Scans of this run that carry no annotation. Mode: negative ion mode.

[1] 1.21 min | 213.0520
strong (above 10% of base peak): 45.9943	73.0326	79.9547	96.9592	122.0249	123.0281	153.0287	153.0357	197.9823.

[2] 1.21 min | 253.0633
strong (above 10% of base peak): 77.0392	78.9202	97.0671	115.0391	209.1480.

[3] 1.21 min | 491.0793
weak (below 10%): 59.0115	61.9885	78.9153	135.9680	160.8419	161.0719	182.8213	235.0899	273.1001	354.0513	355.0276	371.0528	371.0691	373.8541	377.0341. strong (above 10% of base peak): 80.9150	129.0570	353.0473	375.0314	376.0280	376.0417.

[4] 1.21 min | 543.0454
weak (below 10%): 78.9165	80.9112	129.0586	355.0567	457.9725. strong (above 10% of base peak): 353.0473	354.0513	375.0314	376.0308	390.9968.

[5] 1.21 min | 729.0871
weak (below 10%): 354.0460	375.0205. strong (above 10% of base peak): 353.0473	729.0853.

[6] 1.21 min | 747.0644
weak (below 10%): 255.2342	281.2525	283.2378	284.2390	328.2328	351.9366	355.0752	371.0664	393.0054	419.2635	436.2755	437.2798	673.5107	729.5331	729.5634	730.0607	730.0911	730.1138	747.0611. strong (above 10% of base peak): 327.2280	353.0473	354.0433	355.0514	375.0233	729.1042.

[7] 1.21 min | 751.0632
weak (below 10%): 283.2260	283.2497	284.2414	304.2342	305.2251	305.2399	306.2546	327.2306	328.2226	328.2404	331.2692	353.0684	354.0275	355.0461	356.0635	374.9906	376.0226	436.2901	437.2680	729.0739	746.5120	747.0496	747.0649. strong (above 10% of base peak): 303.2253	353.0420	375.0314	747.5182	751.0645.

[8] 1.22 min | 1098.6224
weak (below 10%): 281.1042	351.9447	354.0461	354.0673	355.0489	356.0637	369.0500	376.0118	980.8667	1095.0015. strong (above 10% of base peak): 353.0448.

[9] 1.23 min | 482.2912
weak (below 10%): 61.9841	74.0085	78.9203	79.9572	80.9188	83.0537	92.9341	100.9313	126.9048	127.0869	129.0523	130.0615	146.9697	153.0688	169.0945	171.0754	182.8214	192.0527	245.1181	245.1335	246.1399	253.2135	257.2407	289.1163	355.0356	379.0916. strong (above 10% of base peak): 353.0527	482.2893.

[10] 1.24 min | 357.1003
weak (below 10%): 61.9874	78.9202	80.9162	80.9617	80.9706	81.9547	82.9602	83.9511	93.0343	94.0372	95.0400	129.0602	150.0691	163.0682	163.0826	164.0854	263.0195	264.0255	273.0792	275.0915	277.1438	313.0865	329.0530. strong (above 10% of base peak): 59.0158	79.9572	233.1528	243.0347	357.0957.

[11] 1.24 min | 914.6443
weak (below 10%): 79.9534	130.0582	182.8232	233.1549	281.2455	353.0420	357.0532	357.1063	746.5159	747.5106	770.5280	771.5502	818.5463	819.5517	820.5939	911.7822. strong (above 10% of base peak): 129.0538	770.5709	914.6442.

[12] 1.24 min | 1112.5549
weak (below 10%): 129.0506	281.0994	351.9314	354.0302	354.0513	355.0355	770.5709	818.5624	914.5125	914.5464	914.5762	914.6484	915.6091	915.6771	1109.0554. strong (above 10% of base peak): 353.0447.

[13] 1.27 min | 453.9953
weak (below 10%): 351.9419	352.0341	354.0539	375.0205	391.0051. strong (above 10% of base peak): 353.0472.

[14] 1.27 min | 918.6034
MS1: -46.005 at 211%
weak (below 10%): 80.9137	146.9730	187.0249	351.9287	352.0289	352.0500	354.0459	354.0645	375.0259	375.0368	454.9464	461.3857	729.0852	750.5369	766.5273	766.5545	774.5935	789.0123	789.0676	802.5486	822.6236	824.6198. strong (above 10% of base peak): 129.0554	187.0134	353.0472	774.5153	774.5505	844.5874.

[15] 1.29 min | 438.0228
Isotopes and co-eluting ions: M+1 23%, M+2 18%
weak (below 10%): 79.9560	93.0357	354.0489. strong (above 10% of base peak): 353.0501	375.0262.

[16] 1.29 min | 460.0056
weak (below 10%): 61.9885	78.9228	80.9175	129.0523	135.9468	158.8470	253.2091	308.1733	309.0719	354.0515	356.0160	357.0375	358.0445	373.8462	376.0364	378.0200	378.0363	379.0178	379.0889. strong (above 10% of base peak): 353.0475	356.0531	375.0289.

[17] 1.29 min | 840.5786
weak (below 10%): 255.2120	281.2551	303.2303	303.2450	327.2307	353.0290	353.0501	354.0462	375.0099	480.3011	688.4715	742.2035	744.6094	745.5607	746.5086	746.5624	746.6008	766.6096	767.5007	767.5358	767.5591	780.6401	791.5528. strong (above 10% of base peak): 80.9201	375.0344	744.5519	766.5317	790.5253.

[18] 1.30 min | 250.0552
strong (above 10% of base peak): 61.9918	71.9953	79.9560	111.0134	115.0392	116.9885	132.0110	134.0433	179.0527	218.1103	234.1087	235.1116.

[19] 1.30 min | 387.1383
weak (below 10%): 59.0148	79.9573	80.9138	80.9669	93.0303	93.0385	250.1374	277.0201	307.2590	309.2894	341.0513	369.0313. strong (above 10% of base peak): 129.0539.

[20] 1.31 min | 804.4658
weak (below 10%): 59.0137	115.0422	241.2158	255.2120	267.2295	282.2363	283.2476	303.2280	327.2130	329.2496	375.0290	660.4835	688.5638	722.5256	731.5314	746.5012	746.5357	752.5446	754.5233. strong (above 10% of base peak): 129.0555	281.2552	730.5322	730.5626	731.5732	744.5406	754.5735	804.4692.

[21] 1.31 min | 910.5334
weak (below 10%): 61.9874	78.9216	92.9247	267.2364	281.2363	730.4980	731.5656	742.5521	744.5483	766.5631	780.5618	804.4214	804.4613	804.5091	805.5297	805.5577. strong (above 10% of base peak): 129.0539	327.2232	730.5094	730.5778	730.6006	754.5696	766.5436	804.5848	804.6048	816.5342	816.5743	910.5275.

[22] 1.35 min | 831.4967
weak (below 10%): 61.9852	78.9553	130.0583	267.2363	281.2504	327.2231	353.0528	376.0174	454.9588	679.1094	688.5121	729.0858	744.5328	746.4972	752.0627	755.5309	756.5547	756.5818	758.5659	771.5703	828.8626	828.9880. strong (above 10% of base peak): 129.0587	687.5317	746.5202	749.5101	757.5484	831.5063.

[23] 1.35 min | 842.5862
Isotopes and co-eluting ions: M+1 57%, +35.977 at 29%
weak (below 10%): 61.9841	80.9201	129.0523	279.2321	281.2386	281.2551	305.2474	308.2720	327.2206	746.5816	757.5522	757.6102	768.4938	769.5498	773.4957	791.5292	831.5266. strong (above 10% of base peak): 111.0223	687.5575	746.5471	768.5483	790.5095	792.5613	831.4699	831.5023	831.6117	831.6482	842.5802.

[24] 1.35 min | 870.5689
weak (below 10%): 61.9852	110.8950	112.0194	136.8724	305.2401	307.2540	353.0528	375.0344	480.3412	486.1204	744.5482	774.5120	775.5408	776.5586	790.5056	790.5491	796.6212	797.5653	818.5388	820.5944	842.4415	842.4864	842.6087. strong (above 10% of base peak): 111.0208	129.0555	768.5600	796.5735	842.5679.

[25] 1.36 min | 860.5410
weak (below 10%): 78.9178	115.0452	116.9323	130.0552	281.2434	353.0451	717.5074	730.5438	744.5408	744.5562	766.5322	773.5078	786.5997	857.8917. strong (above 10% of base peak): 129.0556	716.5254.

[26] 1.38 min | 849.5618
strong (above 10% of base peak): 61.9863	117.9250	253.1733	282.2457	375.0235	730.0839	774.5471	775.5329	776.4998	776.5389	776.5624	790.4265	798.5933	849.5609.

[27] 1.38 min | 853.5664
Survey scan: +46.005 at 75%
strong (above 10% of base peak): 61.9852	61.9896	92.9273	94.9251	353.0449	752.0588	756.5315	757.5367	775.5290	776.5350	778.5685	779.5686	779.5922	780.5615	780.6047	794.6235	801.5663	803.5367	803.5646	803.6084	804.5487	849.3848	849.4421	849.4667	849.4995	849.5200	849.5486	849.5773.

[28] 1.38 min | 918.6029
weak (below 10%): 115.0437	172.9866	187.0116	327.2282	748.5140	774.5628	775.5799	779.5686	780.6008	844.5717	845.5683	853.5219	853.5999. strong (above 10% of base peak): 111.0237	129.0587	774.5198	774.5393	779.5529	779.6000	789.0326	803.5725	844.5880	853.5670	918.6053.

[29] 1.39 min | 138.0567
weak (below 10%): 41.0013	48.9791	61.9852	66.0340	69.0315	95.9794	100.9200	122.0203. strong (above 10% of base peak): 45.9962	58.0291	77.9658	79.9573	92.0261	94.0414	108.0210	111.9391.

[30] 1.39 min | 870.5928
weak (below 10%): 61.9818	61.9918	80.9163	92.0503	108.0444	110.8979	120.0401	129.0491	136.0402	281.2456	516.9617	697.4561	697.4783	722.5027	725.5085	726.5497	744.5289	751.0803	774.5276	774.5549	776.5781	796.6329	810.6663	820.5822. strong (above 10% of base peak): 111.0208	744.5710	796.5853	870.6058.

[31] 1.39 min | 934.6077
weak (below 10%): 130.0599	353.0475	726.5383	729.0591	766.5162	796.6210	870.4855	870.5311	871.4642. strong (above 10% of base peak): 111.0163	129.0539	146.9629	327.2307	776.5507	790.4976	790.5371	796.5615	796.5774	870.5684	870.6099	870.6389	934.6021.

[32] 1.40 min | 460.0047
weak (below 10%): 354.0461	356.0477	376.0336	378.0308. strong (above 10% of base peak): 375.0288.

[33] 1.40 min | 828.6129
weak (below 10%): 61.9829	111.0193	327.2256	353.0369	490.3209	698.5436	735.4393	735.5155	746.4816	746.5046	746.5276	752.5558	776.5114	776.5349. strong (above 10% of base peak): 129.0555	698.5696	734.5060	734.5212	754.5654	778.5723.

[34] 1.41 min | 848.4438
weak (below 10%): 89.0181	111.0178	115.0406	116.9261	283.2403	698.5473	718.5422	744.5249	746.4969	747.5146	754.4959	771.5700	772.5148	773.5696	778.5840	788.3971	803.4768. strong (above 10% of base peak): 61.9885	129.0618	353.0500	375.0179	754.5770	754.6040	774.5431	778.5645	798.5812	828.4983	828.6075.

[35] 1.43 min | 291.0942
strong (above 10% of base peak): 76.0018	77.0478	96.9592	112.9836	121.0196	121.0289	129.0554	173.0604	236.1100.

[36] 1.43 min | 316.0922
strong (above 10% of base peak): 46.9964	80.9124	92.0583	120.0477	129.0490	134.0594	136.0467	164.0314	164.0440	184.0506	226.0818.

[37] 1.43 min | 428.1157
weak (below 10%): 115.0345	166.0875	287.1246	313.0492	355.0328	371.0474	391.0217	392.9663. strong (above 10% of base peak): 61.9895	129.0522	353.0420	354.0512	390.9911	391.0106	392.0060	392.0282	392.9942.

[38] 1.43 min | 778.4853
weak (below 10%): 61.9895	129.0570	241.2286	269.2383	281.2407	301.2124	327.2254	331.2435	331.2614	353.0420	354.0565	357.2656	392.0060	400.0311	403.0467	492.3233	524.2680	704.4904	704.5576. strong (above 10% of base peak): 78.9190	80.9162	241.2177	303.2130	303.2276	329.2518	704.5128	728.5541	778.4817.

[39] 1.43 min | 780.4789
weak (below 10%): 61.9873	255.2319	281.2454	303.2325	330.2469	353.0182	353.0420	405.0096	687.5200	687.5605	698.5396	706.5208	722.5022	722.5475	728.5920	731.5610	731.5914. strong (above 10% of base peak): 78.9165	80.9175	305.2521	704.5314	728.5200	728.5427	730.5010	730.5618	778.4817	778.5601	780.4824.

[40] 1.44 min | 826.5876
weak (below 10%): 61.9917	94.9235	111.0161	134.0544	279.2245	327.2301	448.3048	466.3241	679.4670	730.5193	730.5497	747.5096	750.1512	750.5284	752.4698	753.5880	766.5148	767.4838	768.5157. strong (above 10% of base peak): 129.0537	134.0479	303.2322	752.4929	752.5469	753.5494	774.5379	776.5493	826.5972.

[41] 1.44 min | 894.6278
weak (below 10%): 115.0374	279.2128	281.2451	303.2371	357.2652	375.0310	722.4637	748.4934	754.5873. strong (above 10% of base peak): 61.9873	61.9939	111.0161	129.0537	698.5425	721.4783	746.4957	749.5163	750.5207	750.5361	754.5256	754.5488	820.5566	820.6210	828.5010	828.5212	828.5981	828.6304	894.6152.

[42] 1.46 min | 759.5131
weak (below 10%): 59.0169	89.0286	119.0368	253.2132	255.2385	269.2542	281.2476	282.2429	282.2642	283.2447	328.2274	353.0417	355.0326	375.0366	536.4736	537.4896	537.5221	686.5289	698.4983	699.4827	700.5162	700.5646. strong (above 10% of base peak): 61.9895	327.2354	536.5029	685.5131	698.5651	699.5571.

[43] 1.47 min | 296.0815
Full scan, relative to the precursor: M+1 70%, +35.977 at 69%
weak (below 10%): 59.0104	61.9884	80.9162	82.0335	88.0015	92.0232	95.9517	96.9647	107.0373	108.0428	130.0533	135.0030	136.0187	136.0368	138.0584	145.0272	148.0566	162.0290	162.9963	166.0476	178.0160	207.9891	235.9954. strong (above 10% of base peak): 129.0553	134.0463.

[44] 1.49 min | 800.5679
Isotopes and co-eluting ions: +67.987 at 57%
weak (below 10%): 41.9997	80.9187	96.9606	111.0177	253.2111	255.2297	279.2319	355.0487	727.5266	732.5000	732.5381	733.0934	733.5082	742.5130	744.5513. strong (above 10% of base peak): 115.0436	129.0538	281.2454	283.2449	327.2356	353.0419	355.2685	490.3237	726.5378	732.4810	743.5050	750.5407	750.5638.

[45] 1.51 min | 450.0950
strong (above 10% of base peak): 57.9756	61.9885	61.9973	80.9112	114.0391	117.9601	129.0539	132.0142	149.0553	158.0246	169.0890	170.0918	174.0528	199.0079	211.1259	225.1448	243.0041	253.2158	255.1132	259.0309	287.1414	287.1557	353.0184	353.0448	375.0262	375.0479	376.0391	391.0025.

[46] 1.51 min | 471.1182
weak (below 10%): 61.9829	74.0073	115.0346	115.0406	129.0539	199.0079	243.0041	287.1367	289.1020	303.2205	355.0621	375.0207	377.0343	391.0192. strong (above 10% of base peak): 192.0488	353.0475	354.0515	391.0025.

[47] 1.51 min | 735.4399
weak (below 10%): 114.0376	158.0263	192.0546	253.2113	255.1019	283.2427	302.2181	303.2229	329.2393	353.0501	620.3492	658.4662	661.4117	661.4370	661.5056	662.4564	685.5361. strong (above 10% of base peak): 115.0361	192.0449	353.0369	657.4354	657.4642	657.4894	685.5140.

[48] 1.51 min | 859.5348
weak (below 10%): 116.0435	158.0175	729.5296	735.4355	736.4876	736.5143	774.5666	785.6142. strong (above 10% of base peak): 115.0391	129.0523	657.4642	735.5079	735.5422	774.5314	785.5787	859.5340.

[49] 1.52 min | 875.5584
weak (below 10%): 130.0599	303.2376	327.2256	353.0369	375.0207	673.4964	731.5957	735.4813	745.4991	745.5414	774.5079	779.5842	785.6063	802.5173. strong (above 10% of base peak): 115.0406	116.0405	116.9307	129.0571	353.0580	745.5567	801.5742	802.5571	802.5770	857.5042	859.5010	859.5298	860.5930	875.5464.

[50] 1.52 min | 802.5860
weak (below 10%): 253.2198	255.2340	283.2328	327.2226	327.2378	329.2311	355.2575	357.2599	375.0283	490.3326	492.3416	728.4814	729.5209	729.5588	742.5085	745.5402	745.5709	752.5161	752.5817	767.0129. strong (above 10% of base peak): 134.0479	281.2546	728.5496	750.5246.

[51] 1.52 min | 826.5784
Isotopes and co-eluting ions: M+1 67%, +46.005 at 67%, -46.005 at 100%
weak (below 10%): 61.9840	61.9906	111.0191	281.2381	303.2078	327.2327	460.0010	714.5317	728.4775	742.5582. strong (above 10% of base peak): 129.0537	303.2249	305.2542	327.2251	728.5117	728.5496	730.5535	730.5991	744.5430	752.5624	766.5032	774.5263	774.5693	776.5415	802.4882	802.5797	802.6155	826.5690.

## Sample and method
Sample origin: Homo sapiens
MS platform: ABI Sciex 6600 TripleTOF
This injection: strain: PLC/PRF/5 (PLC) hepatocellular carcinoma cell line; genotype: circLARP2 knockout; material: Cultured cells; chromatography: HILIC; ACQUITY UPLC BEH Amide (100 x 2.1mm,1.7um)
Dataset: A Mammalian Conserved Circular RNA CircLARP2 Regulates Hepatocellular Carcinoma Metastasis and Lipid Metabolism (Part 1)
